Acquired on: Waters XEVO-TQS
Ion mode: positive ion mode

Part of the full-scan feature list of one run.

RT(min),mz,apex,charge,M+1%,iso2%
7.27,128.214,3.4e6,-,-,-
7.27,143.960,3.0e6,-,-,-
7.27,101.972,2.9e6,-,-,-
7.27,145.240,2.8e6,-,-,-
7.27,149.848,2.7e6,-,-,-
7.29,98.324,3.5e6,-,-,-
7.29,88.147,3.2e6,-,-,-
7.29,124.182,3.1e6,-,-,-
7.30,60.561,3.6e6,-,-,-
7.30,98.260,3.6e6,-,-,-
7.32,118.934,3.8e6,-,-,-
7.32,128.918,3.4e6,-,-,-
7.32,118.229,3.0e6,-,-,-
7.32,74.898,3.0e6,-,-,-
7.32,75.090,2.7e6,-,-,-
7.34,61.201,3.6e6,-,-,-
7.34,129.750,3.6e6,-,-,-
7.34,116.309,3.5e6,-,-,-
7.34,162.265,3.3e6,-,-,-
7.35,179.162,3.7e6,-,-,-
7.35,199.132,3.1e6,-,-,-
7.35,226.974,3.1e6,-,-,-
7.35,132.823,2.8e6,-,-,-
7.35,56.144,2.6e6,-,-,-
7.37,100.180,3.2e6,-,-,-
7.37,140.375,3.1e6,-,-,-
7.37,140.567,2.8e6,-,-,-
7.39,129.942,3.5e6,-,-,-
7.39,198.748,3.4e6,-,-,-
7.39,159.769,3.0e6,-,-,-
7.39,115.861,2.9e6,-,-,-
7.39,133.847,2.9e6,-,-,-
7.40,194.076,3.9e6,-,-,-
7.40,144.664,3.8e6,-,-,-
7.40,127.894,3.6e6,-,-,-
7.40,134.103,3.5e6,-,-,-
7.40,198.812,2.9e6,-,-,-
7.40,198.876,2.9e6,-,-,-
7.40,130.006,2.8e6,-,-,-
7.42,104.020,3.6e6,-,-,-
7.42,184.283,3.6e6,-,-,-
7.42,129.878,3.3e6,-,-,-
7.42,98.324,3.3e6,-,-,-
7.44,142.615,3.8e6,-,-,-
7.44,116.053,3.6e6,-,-,-
7.44,115.925,3.5e6,-,-,-
7.44,119.062,3.4e6,-,-,-
7.44,140.695,3.2e6,-,-,-
7.45,87.699,3.9e6,-,-,-
7.45,282.723,3.8e6,-,-,-
7.45,144.536,3.4e6,-,-,-
7.45,144.792,2.9e6,-,-,-
7.47,100.116,3.8e6,-,-,-
7.47,128.150,3.5e6,-,-,-
7.49,140.375,3.8e6,-,-,-
7.49,103.764,3.0e6,-,-,-
7.49,149.592,2.5e6,-,-,-
7.50,99.732,3.1e6,-,-,-
7.50,282.531,2.8e6,-,-,-
7.52,218.717,3.3e6,-,-,-
7.52,144.600,3.1e6,-,-,-
7.54,131.927,3.7e6,-,-,-
7.54,198.876,3.6e6,-,-,-
7.54,118.229,3.6e6,-,-,-
7.55,55.952,3.0e6,-,-,-
7.55,141.015,2.8e6,-,-,-
7.57,177.370,3.7e6,-,-,-
7.57,149.784,3.3e6,-,-,-
7.57,97.556,3.3e6,-,-,-
7.57,130.134,3.3e6,-,-,-
7.57,283.107,2.9e6,-,-,-
7.59,180.378,3.4e6,-,-,-
7.59,218.910,3.3e6,-,-,-
7.59,143.896,3.3e6,-,-,-
7.59,179.162,3.2e6,-,-,-
7.60,144.088,3.5e6,-,-,-
7.60,115.733,3.4e6,-,-,-
7.60,140.887,3.3e6,-,-,-
7.60,140.951,3.0e6,-,-,-
7.60,149.848,2.7e6,-,-,-
7.62,144.984,3.5e6,-,-,-
7.62,171.098,3.4e6,-,-,-
7.62,87.827,3.4e6,-,-,-
7.62,198.940,3.1e6,-,-,-
7.62,123.542,3.0e6,-,-,-
7.62,102.164,2.9e6,-,-,-
7.64,124.182,3.8e6,-,-,-
7.64,119.062,3.6e6,-,-,-
7.65,300.452,3.3e6,-,-,-
7.65,101.844,3.2e6,-,-,-
7.65,129.942,3.1e6,-,-,-
7.65,102.100,2.7e6,-,-,-
7.67,127.830,3.9e6,-,-,-
7.67,60.497,2.9e6,-,-,-
7.67,104.148,2.7e6,-,-,-
7.69,98.324,3.4e6,-,-,-
7.70,96.276,3.9e6,-,-,-
7.70,282.787,3.8e6,-,-,-
7.70,104.020,3.3e6,-,-,-
7.72,88.019,3.8e6,-,-,-
